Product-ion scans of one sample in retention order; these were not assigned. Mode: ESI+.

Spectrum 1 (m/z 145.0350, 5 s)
[(126.9552, 4) (122.0191, 100) (121.9660, 16) (104.0085, 4) (97.0077, 7) (84.9596, 10) (78.9972, 2) (62.9295, 4)]

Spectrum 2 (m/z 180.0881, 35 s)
[(180.0879, 100) (174.9854, 8) (162.0918, 4) (162.0554, 7) (153.0410, 4) (151.0249, 3) (137.0819, 3) (137.0599, 4) (85.0457, 4)]

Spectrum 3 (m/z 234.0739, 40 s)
[(234.0737, 100) (217.0977, 8) (85.0284, 22) (74.0603, 7)]

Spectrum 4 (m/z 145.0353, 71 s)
[(122.0192, 100) (121.9659, 11) (117.0698, 5) (104.0087, 4) (97.0077, 10) (84.9598, 5)]

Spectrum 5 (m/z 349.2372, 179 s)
[(349.2402, 100) (313.2166, 7) (295.2052, 13) (252.7582, 7) (196.0901, 7) (153.0766, 7) (147.1161, 9) (140.1710, 6) (105.0701, 11) (95.0856, 8) (86.0963, 7) (81.0700, 8)]

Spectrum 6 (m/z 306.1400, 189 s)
[(306.1372, 89) (288.1258, 80) (260.1305, 13) (242.1205, 36) (228.1055, 43) (201.0944, 100) (180.1015, 15) (172.0433, 16) (166.0856, 9) (146.0267, 40) (100.0214, 8) (95.0854, 15) (87.0261, 9) (59.0218, 7)]

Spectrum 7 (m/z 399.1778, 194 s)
[(399.1778, 100) (332.9607, 6) (238.1679, 5) (236.8079, 5)]

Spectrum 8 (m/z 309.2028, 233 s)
[(309.2029, 100) (281.0912, 18) (263.0817, 23) (235.0593, 5)]

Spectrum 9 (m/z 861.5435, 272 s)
[(454.2614, 12) (453.2584, 100) (431.2767, 12) (355.2644, 4)]

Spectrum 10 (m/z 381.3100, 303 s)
[(381.3157, 100) (363.3034, 9) (255.2120, 9) (253.1938, 9) (185.1311, 8) (177.0440, 8) (171.1158, 9) (161.1325, 10) (159.1170, 14) (147.1161, 9) (145.1011, 15) (119.0860, 10) (109.1012, 32) (95.0857, 9)]

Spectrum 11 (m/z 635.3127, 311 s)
[(510.2269, 8) (456.2176, 11) (367.1528, 41) (349.1431, 100) (331.1326, 11) (324.1307, 6) (242.0704, 5) (224.0595, 31) (206.0480, 5)]

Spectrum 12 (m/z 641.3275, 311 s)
[(526.2473, 5) (524.9191, 5) (349.1510, 8) (337.1504, 63) (315.1658, 18) (303.0049, 5) (253.2613, 5) (224.0655, 100) (212.0654, 43) (179.9874, 5) (99.0222, 4)]

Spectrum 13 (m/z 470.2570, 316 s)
[(448.2448, 8) (447.2414, 100) (429.2314, 33) (298.0302, 4) (293.7649, 5) (239.1328, 4) (193.1117, 4) (80.9480, 15)]

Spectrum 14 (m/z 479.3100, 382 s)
[(479.3134, 100) (443.3948, 3) (339.2900, 13) (162.9513, 3)]

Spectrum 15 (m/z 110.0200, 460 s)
[(97.0095, 3) (96.0093, 10) (90.9475, 3) (88.0039, 6) (87.0040, 100) (81.0700, 3) (77.9987, 8) (72.9373, 5) (67.0545, 8)]

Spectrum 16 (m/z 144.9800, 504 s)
[(144.9820, 3) (121.9660, 100) (103.9555, 14) (62.9294, 19)]

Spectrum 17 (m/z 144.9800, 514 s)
[(144.9820, 3) (121.9660, 100) (103.9554, 15) (62.9294, 19)]

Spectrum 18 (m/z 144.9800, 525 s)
[(144.9820, 3) (121.9660, 100) (103.9555, 14) (62.9294, 20)]

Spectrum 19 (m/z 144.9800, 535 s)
[(144.9819, 3) (121.9660, 100) (103.9554, 14) (62.9294, 20)]

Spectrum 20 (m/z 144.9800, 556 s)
[(144.9820, 3) (121.9660, 100) (103.9554, 13) (62.9294, 19)]

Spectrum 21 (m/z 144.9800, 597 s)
[(144.9821, 3) (121.9661, 100) (103.9555, 12) (62.9294, 19)]

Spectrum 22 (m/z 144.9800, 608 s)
[(144.9818, 3) (121.9661, 100) (103.9556, 12) (62.9294, 20)]

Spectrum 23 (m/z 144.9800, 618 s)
[(144.9820, 3) (121.9660, 100) (103.9554, 12) (62.9294, 20)]

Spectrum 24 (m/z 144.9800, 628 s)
[(144.9821, 3) (121.9660, 100) (103.9554, 13) (62.9294, 19)]

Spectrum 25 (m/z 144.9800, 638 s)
[(144.9821, 3) (121.9660, 100) (103.9554, 12) (62.9294, 20)]

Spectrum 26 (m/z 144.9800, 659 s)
[(144.9820, 3) (121.9660, 100) (103.9554, 12) (62.9294, 18)]

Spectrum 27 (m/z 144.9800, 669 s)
[(144.9819, 3) (121.9660, 100) (103.9554, 11) (62.9294, 19)]

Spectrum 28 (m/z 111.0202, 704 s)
[(83.0606, 78) (70.0655, 100) (70.0293, 24) (69.0450, 69)]

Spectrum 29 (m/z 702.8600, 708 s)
[(362.9266, 10) (294.9384, 5) (226.9514, 100) (158.9641, 66) (90.9766, 64)]

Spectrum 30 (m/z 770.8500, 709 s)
[(540.2943, 2) (534.2856, 2) (386.8847, 2) (362.9262, 13) (226.9516, 100) (158.9640, 58) (90.9765, 45)]

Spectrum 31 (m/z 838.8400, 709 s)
[(667.2188, 4) (545.9618, 3) (430.9126, 5) (407.9937, 3) (362.9268, 17) (327.2870, 3) (316.3180, 3) (266.9341, 3) (226.9516, 100) (158.9641, 52) (90.9765, 42) (76.9465, 2) (64.9185, 2)]

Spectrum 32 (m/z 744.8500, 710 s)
[(336.9267, 30) (283.8200, 5) (250.7954, 5) (200.9519, 100) (187.2246, 4) (139.9227, 5) (98.1207, 4) (64.9777, 88)]

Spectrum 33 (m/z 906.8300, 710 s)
[(904.0964, 8) (793.8259, 9) (615.4130, 10) (362.9294, 10) (306.7425, 8) (226.9514, 100) (209.1394, 7) (158.9642, 70) (90.9766, 44) (56.9874, 6)]

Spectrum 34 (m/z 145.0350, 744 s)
[(126.9556, 3) (122.0191, 100) (121.9661, 15) (104.0083, 4) (97.0075, 11) (84.9597, 4) (78.9971, 2) (62.9295, 3)]

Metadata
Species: Rattus
Mass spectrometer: Q Exactive
Study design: Rat cecum samples from a genome-wide mapping study of host gene and gut microbiome interaction, with effects on behavior, microbiome and metabolome. Samples were run in plates with wash, blank and standard-mix injections between them.
Preparation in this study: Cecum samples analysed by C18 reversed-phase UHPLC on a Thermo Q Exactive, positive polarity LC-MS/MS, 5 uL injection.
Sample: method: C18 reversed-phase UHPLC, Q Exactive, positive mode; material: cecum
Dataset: SEED - Rat Cecum
Accession: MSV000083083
